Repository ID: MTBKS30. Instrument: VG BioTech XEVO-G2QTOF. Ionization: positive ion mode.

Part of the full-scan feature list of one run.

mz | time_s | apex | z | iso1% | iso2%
226.014 | 767 | 7.1e2 | - | - | -
99.969 | 767 | 6.4e2 | - | - | -
349.148 | 767 | 5.2e2 | - | - | -
341.902 | 767 | 5.2e2 | - | - | -
138.053 | 767 | 5.1e2 | - | - | -
425.158 | 767 | 5.0e2 | - | - | -
335.075 | 767 | 4.3e2 | - | - | -
351.069 | 767 | 4.0e2 | - | - | -
463.161 | 767 | 3.6e2 | - | - | -
366.130 | 767 | 2.9e2 | - | - | -
190.977 | 767 | 7.8e2 | - | - | -
125.971 | 767 | 6.7e2 | - | - | -
176.011 | 767 | 5.9e2 | - | - | -
249.123 | 767 | 4.8e2 | - | - | -
98.963 | 767 | 3.9e2 | - | - | -
250.129 | 767 | 3.9e2 | - | - | -
73.531 | 767 | 3.9e2 | - | - | -
321.130 | 767 | 3.9e2 | - | - | -
543.132 | 767 | 3.7e2 | - | - | -
364.236 | 767 | 3.6e2 | - | - | -
132.139 | 767 | 3.4e2 | - | - | -
485.105 | 767 | 3.2e2 | - | - | -
337.100 | 767 | 3.2e2 | - | - | -
116.071 | 767 | 7.3e2 | - | - | -
136.061 | 767 | 4.4e2 | - | - | -
118.086 | 767 | 4.1e2 | - | - | -
110.522 | 767 | 3.9e2 | - | - | -
127.039 | 767 | 6.5e2 | - | - | -
399.044 | 767 | 5.5e2 | - | - | -
145.049 | 767 | 5.2e2 | - | - | -
300.899 | 767 | 4.2e2 | - | - | -
179.994 | 767 | 4.1e2 | - | - | -
268.944 | 767 | 3.3e2 | - | - | -
203.563 | 767 | 6.9e2 | - | - | -
138.056 | 767 | 3.7e2 | - | - | -
465.184 | 767 | 3.3e2 | - | - | -
336.923 | 767 | 3.2e2 | - | - | -
236.992 | 767 | 5.0e2 | - | - | -
221.992 | 767 | 4.0e2 | - | - | -
201.022 | 767 | 3.4e2 | - | - | -
